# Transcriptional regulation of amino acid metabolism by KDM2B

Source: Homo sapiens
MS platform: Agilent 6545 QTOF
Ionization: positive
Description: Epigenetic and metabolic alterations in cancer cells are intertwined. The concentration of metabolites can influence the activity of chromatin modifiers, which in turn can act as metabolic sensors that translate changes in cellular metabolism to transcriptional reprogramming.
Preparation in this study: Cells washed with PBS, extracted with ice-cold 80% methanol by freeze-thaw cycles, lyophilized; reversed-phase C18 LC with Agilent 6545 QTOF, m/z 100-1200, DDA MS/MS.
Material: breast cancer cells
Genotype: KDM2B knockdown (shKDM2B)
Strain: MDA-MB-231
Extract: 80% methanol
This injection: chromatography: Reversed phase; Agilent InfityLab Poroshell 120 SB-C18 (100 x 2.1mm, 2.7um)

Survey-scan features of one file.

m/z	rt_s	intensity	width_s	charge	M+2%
515.169	551	7.1e5	6	1	-
290.195	551	2.0e5	8	-	-
303.227	551	3.0e5	6	-	-
453.342	553	3.2e5	5	1	-
608.385	554	1.0e6	4	1	6
313.209	554	6.9e5	5	2	-
321.597	554	4.2e5	8	-	-
191.154	554	3.8e5	368	-	-
155.117	554	3.1e5	18	1	-
111.081	554	2.0e5	61	-	-
209.201	554	1.9e5	8	-	-
761.192	554	1.2e6	4	1	18
381.602	554	8.0e5	5	-	-
344.254	554	2.4e5	3	1	-
232.154	554	1.9e5	29	-	-
103.075	555	8.5e5	127	-	-
426.169	555	4.8e5	5	1	-
222.206	555	3.6e5	5	-	-
398.138	555	3.1e5	6	1	-
262.201	555	2.9e5	7	1	-
745.710	557	3.9e5	4	3	-
642.189	558	1.3e6	10	1	10
720.373	559	1.0e6	5	3	-
562.299	559	5.5e5	6	-	-
702.872	559	5.3e5	6	-	-
702.622	559	4.9e5	8	2	-
702.371	559	3.7e5	8	-	-
562.700	559	2.4e5	6	-	-
515.168	559	8.5e5	6	1	-
562.096	559	3.3e5	5	-	-
936.156	559	2.4e5	8	3	-
562.498	560	3.6e5	6	-	-
229.191	561	3.1e5	8	-	-
355.063	561	3.1e5	17	1	-
262.164	561	2.5e5	5	-	-
299.148	561	5.1e5	4	-	-
316.175	561	4.1e5	6	1	-
344.206	561	2.8e5	9	1	-
290.159	561	2.2e5	13	-	-
204.105	561	1.8e5	3	-	-
112.112	562	1.8e5	86	-	-
169.133	563	6.5e5	15	-	-
228.159	563	3.7e5	6	-	-
481.175	563	2.9e5	5	1	-
273.216	563	2.2e5	5	-	-
131.154	563	1.9e5	153	-	-
182.985	564	7.3e5	96	1	-
318.190	564	5.4e5	19	1	-
128.107	564	3.8e5	234	-	-
375.097	564	3.6e5	5	-	-
453.040	564	2.7e5	4	1	-
184.133	564	2.6e5	6	-	-
247.201	564	2.6e5	6	-	-
438.053	564	2.3e5	5	-	-
439.061	564	1.9e5	4	-	-
437.068	564	1.7e5	4	-	-
202.143	565	3.8e5	7	1	-
288.180	565	2.5e5	4	-	-
139.111	565	1.8e5	17	-	-
280.175	566	3.5e5	6	-	-
245.138	566	2.9e5	6	-	-
371.195	567	1.8e5	4	-	-
135.080	568	6.8e5	11	-	-
503.268	568	2.2e5	5	3	-
632.570	568	2.1e5	4	-	-
370.178	568	1.9e5	6	-	-
325.120	568	7.6e5	6	1	-
251.185	568	2.4e5	14	-	-
136.021	569	2.2e5	15	-	-
335.221	570	1.0e6	5	2	-
652.412	570	3.1e5	5	1	-
167.106	570	2.6e5	35	-	-
288.195	570	2.4e5	5	-	-
262.201	570	2.1e5	6	-	-
107.070	570	4.5e5	6	-	-
180.159	571	1.5e6	5	-	-
366.201	571	7.5e5	4	1	-
252.197	571	4.4e5	5	-	-
486.136	572	1.8e5	5	-	-
320.206	572	2.5e5	30	1	-
316.211	573	1.9e5	22	-	-
381.111	574	1.4e6	6	1	4
288.180	574	2.4e5	3	-	-
352.132	574	1.8e5	3	-	-
161.096	575	2.6e5	7	-	-
346.222	575	3.5e5	8	1	-
375.097	576	4.8e5	6	-	-
611.271	576	4.7e5	4	2	-
335.105	576	4.6e5	6	-	-
398.174	576	4.0e5	5	1	-
453.040	576	3.5e5	5	1	-
619.270	576	2.7e5	4	2	-
439.062	576	2.0e5	5	-	-
323.105	576	1.7e5	6	-	-
437.068	576	1.7e5	5	-	-
183.077	577	1.4e6	5	1	-
282.132	577	1.2e6	5	1	-
369.111	577	3.8e5	4	-	-
290.195	577	3.3e5	17	-	-
775.414	577	3.1e5	5	3	-
237.075	577	2.8e5	5	-	-
228.136	577	2.1e5	6	-	-
216.195	577	2.0e5	147	-	-
581.813	577	1.8e5	4	-	-
174.127	577	4.1e5	349	-	-
195.086	577	4.1e5	16	-	-
582.064	577	2.4e5	4	2	-
285.265	577	1.7e5	12	3	-
295.940	578	4.5e5	13	3	-
262.164	578	3.6e5	16	1	-
440.148	578	1.9e5	5	1	-
213.112	579	3.1e5	11	-	-
443.408	580	2.1e5	13	2	-
360.237	581	2.8e5	15	1	-
513.147	582	3.0e5	5	1	-
876.881	582	2.0e5	6	2	-
169.085	582	7.6e5	4	-	-
113.060	582	4.3e5	6	-	-
204.122	582	2.9e5	5	1	-
208.154	583	8.3e5	5	-	-
232.154	583	7.6e5	8	1	-
141.091	583	4.3e5	27	-	-
93.070	583	2.4e5	12	-	-
101.060	584	1.3e6	6	-	-
236.185	584	1.2e6	5	1	-
131.107	584	3.4e5	4	-	-
246.206	584	3.1e5	7	1	-
290.597	584	2.1e5	11	3	-
357.235	584	9.0e5	5	2	-
125.096	584	6.6e5	22	1	-
151.111	584	6.1e5	8	-	-
153.127	584	3.4e5	175	-	-
107.086	584	1.7e5	80	-	-
258.170	585	4.3e5	6	-	-
303.227	585	2.3e5	6	-	-
186.149	585	1.8e5	10	-	-
197.117	586	1.7e5	107	-	-
479.286	586	8.4e5	5	1	-
309.228	586	8.0e5	4	1	-
211.096	587	3.0e5	6	-	-
256.153	587	2.0e5	6	-	-
136.021	588	2.0e5	9	-	-
376.233	589	4.2e5	20	-	-
167.022	589	2.7e5	5	-	-
348.201	589	2.5e5	31	1	-
404.264	589	2.4e5	24	-	-
358.269	589	2.1e5	3	1	-
893.980	589	8.8e5	6	-	-
276.180	589	3.4e5	17	-	-
248.148	589	3.1e5	13	-	-
260.185	590	5.8e5	10	1	-
555.286	591	4.6e5	6	1	-
215.127	591	3.9e5	14	-	-
229.143	591	2.5e5	8	-	-
893.479	591	8.2e5	6	1	6
174.185	591	6.2e5	3	-	-
894.982	591	1.8e5	6	-	-
377.044	592	9.2e5	5	1	-
454.987	592	6.4e5	4	1	-
203.127	592	3.6e5	7	-	-
486.006	592	3.5e5	4	-	-
195.101	592	2.9e5	6	-	-
487.013	592	1.8e5	4	1	22
400.121	593	1.4e6	4	1	-
189.111	593	5.0e5	7	-	-
123.080	593	3.5e5	11	-	-
217.143	593	7.2e5	7	-	-
262.237	593	4.5e5	4	1	-
296.083	594	7.0e5	5	1	-
243.087	595	6.3e5	5	-	-
290.159	595	3.2e5	13	1	-
162.989	596	6.3e5	300	-	-
183.101	596	1.8e5	55	-	-
130.159	597	3.0e5	123	-	-
379.248	598	5.8e5	5	2	-
868.138	598	5.6e5	4	3	-
136.021	599	2.6e5	26	-	-
167.022	600	2.5e5	8	-	-
213.148	601	2.3e5	15	-	-
552.289	602	9.6e5	5	3	-
230.175	602	4.1e5	7	-	-
195.138	602	2.4e5	23	-	-
258.206	602	2.1e5	7	-	-
166.985	602	2.7e5	6	-	-
827.930	602	2.6e5	6	2	-
131.010	604	1.9e5	25	-	-
190.143	605	3.9e5	6	-	-
173.117	605	2.2e5	8	-	-
218.175	605	1.7e5	6	-	-
510.045	607	7.9e5	5	1	14
478.106	607	7.3e5	5	1	7
83.086	607	3.8e5	174	-	-
297.089	607	2.7e5	5	-	-
288.195	607	2.6e5	103	-	-
509.035	607	1.8e5	6	-	-
335.105	607	1.7e5	6	-	-
227.127	607	2.0e5	30	-	-
234.205	608	6.3e5	4	-	-
416.155	608	2.4e5	4	1	-
167.106	608	2.3e5	16	-	-
